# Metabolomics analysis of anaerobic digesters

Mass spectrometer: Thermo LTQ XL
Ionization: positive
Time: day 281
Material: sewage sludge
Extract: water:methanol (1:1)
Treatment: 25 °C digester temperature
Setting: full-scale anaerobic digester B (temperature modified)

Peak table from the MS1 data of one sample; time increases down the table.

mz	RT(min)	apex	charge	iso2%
554.194	3.96	1.8e4	-	-
226.180	3.96	1.0e4	-	-
244.190	3.98	3.1e4	1	-
269.093	3.98	2.0e4	-	-
356.156	3.98	9.8e3	-	-
88.075	4.02	2.1e5	1	-
287.116	4.02	4.1e4	-	-
83.060	4.02	2.6e4	-	-
308.047	4.02	2.1e4	-	-
221.113	4.02	1.4e4	-	-
150.076	4.02	1.0e4	-	-
258.108	4.04	9.0e3	-	-
269.095	4.05	2.0e4	-	-
270.085	4.05	1.7e4	-	-
114.091	4.05	1.1e4	-	-
137.069	4.05	9.3e3	-	-
60.044	4.08	2.9e5	-	-
137.043	4.08	4.0e4	-	-
189.123	4.10	1.3e4	-	-
59.060	4.11	2.3e5	-	-
287.116	4.11	5.0e4	-	-
268.096	4.11	1.2e4	-	-
64.015	4.14	3.5e5	-	-
137.053	4.14	9.5e3	-	-
164.110	4.17	1.5e5	-	-
136.061	4.20	8.0e4	-	-
59.060	4.22	2.2e5	-	-
388.254	4.24	8.5e4	-	-
322.186	4.24	1.9e4	-	-
284.099	4.24	1.8e4	-	-
409.183	4.24	1.0e4	-	-
136.061	4.27	8.5e4	1	-
137.050	4.27	1.9e4	-	-
274.267	4.27	1.6e4	-	-
389.257	4.28	1.3e4	-	-
64.015	4.30	4.3e5	-	-
152.959	4.30	3.5e4	-	-
168.933	4.30	1.2e4	-	-
96.922	4.30	9.9e3	-	-
105.042	4.31	1.3e4	-	-
372.036	4.33	3.5e4	-	-
137.048	4.34	4.0e4	-	-
60.044	4.39	3.4e5	-	-
59.060	4.39	2.4e5	-	-
266.088	4.39	1.7e4	-	-
164.056	4.39	9.2e3	-	-
118.086	4.40	1.0e4	-	-
83.060	4.43	2.3e4	-	-
269.084	4.43	1.9e4	-	-
105.042	4.43	9.0e3	-	-
138.049	4.45	1.1e5	-	-
137.043	4.45	1.9e4	-	-
59.060	4.48	2.4e5	-	-
88.075	4.49	2.4e5	-	-
380.191	4.49	3.2e4	1	-
363.165	4.49	1.6e4	-	-
401.121	4.49	1.2e4	-	-
137.043	4.51	2.6e4	-	-
231.251	4.53	9.3e3	-	-
64.015	4.54	3.6e5	-	-
60.044	4.54	3.2e5	1	-
59.060	4.54	2.6e5	-	-
374.034	4.56	1.6e4	-	-
88.075	4.57	2.3e5	-	-
112.050	4.59	2.2e4	-	-
139.086	4.59	1.2e4	-	-
274.267	4.62	1.5e4	-	-
59.060	4.63	2.6e5	-	-
308.170	4.63	2.2e4	-	-
123.092	4.63	1.5e4	-	-
168.068	4.63	9.1e3	-	-
129.065	4.65	3.0e4	-	-
268.096	4.65	1.2e4	-	-
59.060	4.66	2.7e5	-	-
88.075	4.66	2.4e5	1	-
242.077	4.66	9.0e3	-	-
112.895	4.68	1.2e4	-	-
96.922	4.68	1.1e4	-	-
137.051	4.68	1.1e4	-	-
142.016	4.71	3.6e4	-	-
274.266	4.71	2.0e4	-	-
268.097	4.72	1.5e4	-	-
414.321	4.74	3.2e4	-	-
258.243	4.74	1.2e4	-	-
438.381	4.74	9.7e3	-	-
372.347	4.74	9.4e3	-	-
350.326	4.74	9.1e3	-	-
159.043	4.75	5.8e4	-	-
118.086	4.77	1.9e4	-	-
96.921	4.80	1.4e4	-	-
59.060	4.82	3.0e5	-	-
88.075	4.82	2.7e5	-	-
112.050	4.82	1.9e5	-	-
302.305	4.82	1.7e4	-	-
179.972	4.83	1.1e4	-	-
438.378	4.85	1.3e4	-	-
199.180	4.85	1.1e4	-	-
163.017	4.85	1.1e4	-	-
515.243	4.89	4.7e4	1	-
242.080	4.89	3.2e4	-	-
251.077	4.89	2.1e4	-	-
152.959	4.89	1.7e4	-	-
482.404	4.89	1.5e4	-	-
114.091	4.89	1.5e4	-	-
59.060	4.91	3.1e5	-	-
88.075	4.91	2.6e5	-	-
83.060	4.91	2.8e4	-	-
274.284	4.91	1.5e4	-	-
104.992	4.91	1.1e4	-	-
164.110	4.92	2.3e5	-	-
161.092	4.92	3.4e4	-	-
175.107	4.92	2.8e4	-	-
112.050	4.94	4.6e5	-	-
269.080	4.94	3.2e4	-	-
162.946	4.94	1.6e4	-	-
59.060	4.95	3.1e5	-	-
105.042	4.95	1.8e4	-	-
291.143	4.95	1.1e4	-	-
319.227	4.97	1.8e4	-	-
394.352	4.97	1.1e4	-	-
143.081	4.98	1.1e4	-	-
103.955	4.98	9.2e3	-	-
60.044	5.00	3.1e5	-	-
138.049	5.00	2.0e4	-	-
263.010	5.00	1.0e4	-	-
173.128	5.00	9.2e3	-	-
274.290	5.01	1.3e4	-	-
386.238	5.03	1.9e4	-	-
274.258	5.03	1.7e4	-	-
275.271	5.04	1.4e4	-	-
69.044	5.06	1.2e5	-	-
105.042	5.06	1.2e4	-	-
468.389	5.06	1.1e4	-	-
145.097	5.06	9.6e3	-	-
415.325	5.07	1.1e4	-	-
111.066	5.09	3.2e4	-	-
433.284	5.09	1.3e4	-	-
391.284	5.09	1.1e4	-	-
274.288	5.10	1.7e4	-	-
168.933	5.10	1.0e4	-	-
120.966	5.10	9.4e3	-	-
64.015	5.12	4.3e5	-	-
59.060	5.12	3.5e5	-	-
164.110	5.12	2.9e5	-	-
274.279	5.12	4.9e4	-	-
166.072	5.12	3.6e4	-	-
60.044	5.13	3.6e5	-	-
288.110	5.13	4.7e4	-	-
177.032	5.13	2.9e4	-	-
96.921	5.13	1.2e4	-	-
590.425	5.13	1.1e4	-	-
207.159	5.13	1.0e4	-	-
274.266	5.15	4.3e4	-	-
182.948	5.15	1.5e4	-	-
404.248	5.15	1.4e4	-	-
99.055	5.15	1.2e4	-	-
274.281	5.17	4.2e4	-	-
274.268	5.17	3.6e4	-	-
286.108	5.17	1.3e4	-	-
286.121	5.17	1.1e4	-	-
166.974	5.17	1.1e4	-	-
274.254	5.17	9.7e3	-	-
325.072	5.17	9.6e3	-	-
371.299	5.20	8.9e3	-	-
59.060	5.21	3.6e5	-	-
146.980	5.21	7.8e4	-	-
123.092	5.21	2.1e4	-	-
526.430	5.23	1.2e4	-	-
179.972	5.23	1.0e4	-	-
274.142	5.23	8.9e3	-	-
370.295	5.24	2.8e4	-	-
453.209	5.24	1.1e4	-	-
326.067	5.24	9.9e3	-	-
205.118	5.26	2.6e4	-	-
112.895	5.26	1.6e4	-	-
59.060	5.27	4.1e5	-	-
60.044	5.27	3.3e5	-	-
432.280	5.27	5.4e4	-	-
165.113	5.27	1.5e4	-	-
496.178	5.27	1.4e4	-	-
246.242	5.27	1.1e4	-	-
218.092	5.27	1.1e4	-	-
286.105	5.27	9.5e3	-	-
287.117	5.29	8.4e4	-	-
118.086	5.29	2.4e4	-	-
181.028	5.29	1.6e4	-	-
266.088	5.29	1.0e4	-	-
144.982	5.30	2.5e5	1	-
187.107	5.30	9.6e3	-	-
218.092	5.32	1.2e4	-	-
114.066	5.32	1.1e4	-	-
272.258	5.33	5.5e4	1	-
294.154	5.33	4.7e4	-	-
455.349	5.33	9.6e3	-	-
437.163	5.33	9.4e3	-	-
81.988	5.35	5.2e4	-	-
315.084	5.35	2.6e4	-	-
277.128	5.35	2.3e4	-	-
96.922	5.36	1.5e4	-	-
83.060	5.38	2.2e4	-	-
268.096	5.38	1.6e4	-	-
198.923	5.38	1.2e4	-	-
111.066	5.39	2.6e4	-	-
430.265	5.39	1.6e4	-	-
153.053	5.39	1.1e4	-	-
274.268	5.41	3.6e4	-	-
152.053	5.41	1.6e4	-	-
200.902	5.41	1.5e4	-	-
152.052	5.41	1.2e4	-	-
269.101	5.41	1.2e4	-	-
313.154	5.41	1.0e4	-	-
113.071	5.41	1.0e4	-	-
235.119	5.42	1.3e4	-	-
274.281	5.44	2.8e4	-	-
124.087	5.44	1.4e4	-	-
228.091	5.44	1.2e4	-	-
204.086	5.44	1.0e4	-	-
83.060	5.45	3.0e4	-	-
165.113	5.45	2.4e4	-	-
268.096	5.45	1.3e4	-	-
126.066	5.47	1.1e4	-	-
60.044	5.48	3.3e5	-	-
242.080	5.48	1.1e4	-	-
514.207	5.48	9.4e3	-	-
339.141	5.50	1.5e5	-	-
229.101	5.50	9.0e4	-	-
140.001	5.50	2.3e4	-	-
129.066	5.50	1.4e4	-	-
233.915	5.50	1.1e4	-	-
325.073	5.50	9.8e3	-	-
267.057	5.50	9.1e3	-	-
168.933	5.50	9.1e3	-	-
113.047	5.51	1.7e4	-	-
268.098	5.51	1.5e4	-	-
105.042	5.51	1.5e4	-	-
331.046	5.51	9.5e3	-	-
286.107	5.53	1.2e4	-	-
274.282	5.54	2.2e4	-	-
152.053	5.54	1.7e4	-	-
286.122	5.54	1.0e4	-	-
112.016	5.54	9.3e3	-	-
513.204	5.56	3.9e4	-	-
340.144	5.56	2.3e4	-	-
112.054	5.56	1.9e4	-	-
379.147	5.57	6.3e4	-	-
165.109	5.59	1.3e4	-	-
250.080	5.60	1.5e4	-	-
286.119	5.60	1.5e4	-	-
222.097	5.62	1.9e4	-	-
287.117	5.63	7.1e4	1	-
114.066	5.63	2.1e4	-	-
456.192	5.65	8.0e4	-	-
553.210	5.65	3.1e4	-	-
111.066	5.65	2.8e4	-	-
448.275	5.65	1.1e4	-	-
437.164	5.65	1.0e4	-	-
60.044	5.66	3.4e5	-	-
104.992	5.66	2.6e4	-	-
371.053	5.66	1.9e4	-	-
165.113	5.66	1.9e4	-	-
113.047	5.66	1.3e4	-	-
135.024	5.66	1.0e4	-	-
318.300	5.68	1.2e5	1	-
153.053	5.68	2.1e4	-	-
112.085	5.68	9.0e3	-	-
101.071	5.69	1.3e5	-	-
495.194	5.69	6.2e4	1	-
83.060	5.69	2.1e4	-	-
96.921	5.69	1.4e4	-	-
380.151	5.69	1.2e4	-	-
120.966	5.69	1.0e4	-	-
200.023	5.71	1.2e4	-	-
99.055	5.71	1.0e4	-	-
266.054	5.72	7.7e4	-	-
529.198	5.72	2.1e4	-	-
246.243	5.72	2.1e4	-	-
457.194	5.72	1.3e4	-	-
469.203	5.72	1.3e4	-	-
341.157	5.74	2.0e4	-	-
114.066	5.75	1.2e4	-	-
113.071	5.75	9.7e3	-	-
286.151	5.77	3.3e4	-	-
471.183	5.78	9.8e4	1	-
124.087	5.78	1.1e4	-	-
60.063	5.78	1.0e4	-	-
65.019	5.78	9.0e3	-	-
324.070	5.80	1.1e5	-	-
453.332	5.80	1.7e4	-	-
453.356	5.80	1.6e4	-	-
459.350	5.80	1.2e4	-	-
279.159	5.80	1.0e4	-	-
547.402	5.80	1.0e4	-	-
254.175	5.81	2.5e4	-	-
244.263	5.83	2.4e4	-	-
535.200	5.83	2.1e4	-	-
152.959	5.83	1.8e4	-	-
512.399	5.84	2.2e4	-	-
308.058	5.84	1.6e4	-	-
174.038	5.84	1.5e4	-	-
491.298	5.86	3.4e5	1	6
112.895	5.86	3.0e4	-	-
355.136	5.86	1.7e4	-	-
498.400	5.86	1.5e4	-	-
113.071	5.86	1.1e4	-	-
190.012	5.87	6.9e4	-	-
590.425	5.87	1.3e4	-	-
306.060	5.89	2.0e5	-	-
488.181	5.89	1.1e4	-	-
325.073	5.89	1.1e4	-	-
419.153	5.89	1.0e4	-	-
81.044	5.89	8.9e3	-	-
476.305	5.90	6.0e4	1	-
395.142	5.90	2.6e4	-	-
114.091	5.90	1.4e4	-	-
360.223	5.92	2.5e4	-	-
269.101	5.92	1.3e4	-	-
74.096	5.93	4.6e4	-	-
165.113	5.93	2.9e4	-	-
497.235	5.93	2.0e4	-	-
511.395	5.95	6.2e4	-	-
511.188	5.95	4.6e4	-	-
282.048	5.96	7.4e4	-	-
123.091	5.96	7.3e4	-	-
104.992	5.96	3.3e4	-	-
307.063	5.96	2.9e4	-	-
274.266	5.96	2.3e4	-	-
183.062	5.96	1.7e4	-	-
105.042	5.96	1.6e4	-	-
326.378	5.99	4.6e4	1	-
287.116	5.99	4.3e4	-	-
290.085	5.99	3.2e4	-	-
112.895	5.99	2.8e4	-	-
165.113	5.99	2.8e4	-	-
165.109	5.99	2.6e4	-	-
83.060	5.99	2.2e4	-	-
96.921	5.99	1.8e4	-	-
231.251	5.99	1.5e4	-	-
114.893	5.99	1.2e4	-	-
326.157	5.99	1.1e4	-	-
200.237	5.99	1.1e4	-	-
523.302	5.99	9.8e3	-	-
124.086	6.01	1.9e4	-	-
96.922	6.01	1.4e4	-	-
64.015	6.02	2.3e5	1	-
286.310	6.02	2.2e4	-	-
114.091	6.02	1.5e4	-	-
166.106	6.02	1.4e4	-	-
363.141	6.02	1.3e4	-	-
64.015	6.05	2.6e5	-	-
118.086	6.07	4.3e4	-	-
342.212	6.07	3.1e4	-	-
101.071	6.08	2.9e5	-	-
176.139	6.08	1.8e4	-	-
487.177	6.10	6.2e4	-	-
274.279	6.10	2.7e4	-	-
290.274	6.10	1.9e4	-	-
302.146	6.10	1.5e4	-	-
124.087	6.10	1.2e4	-	-
482.405	6.10	1.2e4	-	-
104.992	6.11	6.6e4	-	-
120.966	6.11	3.2e4	-	-
266.075	6.11	2.2e4	-	-
381.152	6.11	9.4e3	-	-
270.315	6.13	6.6e4	1	-
302.269	6.13	1.3e4	-	-
527.183	6.13	9.5e3	-	-
60.044	6.14	2.8e5	-	-
290.279	6.16	1.4e4	-	-
101.071	6.17	3.5e5	-	-
302.305	6.17	7.3e4	1	-
290.276	6.17	2.3e4	-	-
290.260	6.17	1.8e4	-	-
332.331	6.17	1.3e4	-	-
479.276	6.17	1.0e4	-	-
406.202	6.19	6.9e4	1	-
165.109	6.19	2.5e4	-	-
231.251	6.19	1.5e4	-	-
419.277	6.19	9.1e3	-	-
304.299	6.20	3.3e5	1	1
340.357	6.24	1.2e4	-	-
303.309	6.24	9.5e3	-	-
290.261	6.25	1.9e4	-	-
400.357	6.25	1.5e4	-	-
285.096	6.25	9.8e3	-	-
242.237	6.25	9.7e3	-	-
274.237	6.27	1.9e4	-	-
274.235	6.28	2.0e4	-	-
274.313	6.28	1.9e4	-	-
503.376	6.28	1.2e4	-	-
242.233	6.28	1.1e4	-	-
274.231	6.28	1.0e4	-	-
274.293	6.30	4.0e4	-	-
274.246	6.30	2.7e4	-	-
391.353	6.30	2.0e4	-	-
274.340	6.30	1.8e4	-	-
474.290	6.30	1.5e4	-	-
274.225	6.30	1.3e4	-	-
212.118	6.30	1.0e4	-	-
274.261	6.31	6.6e4	1	-
520.331	6.31	6.1e4	-	-
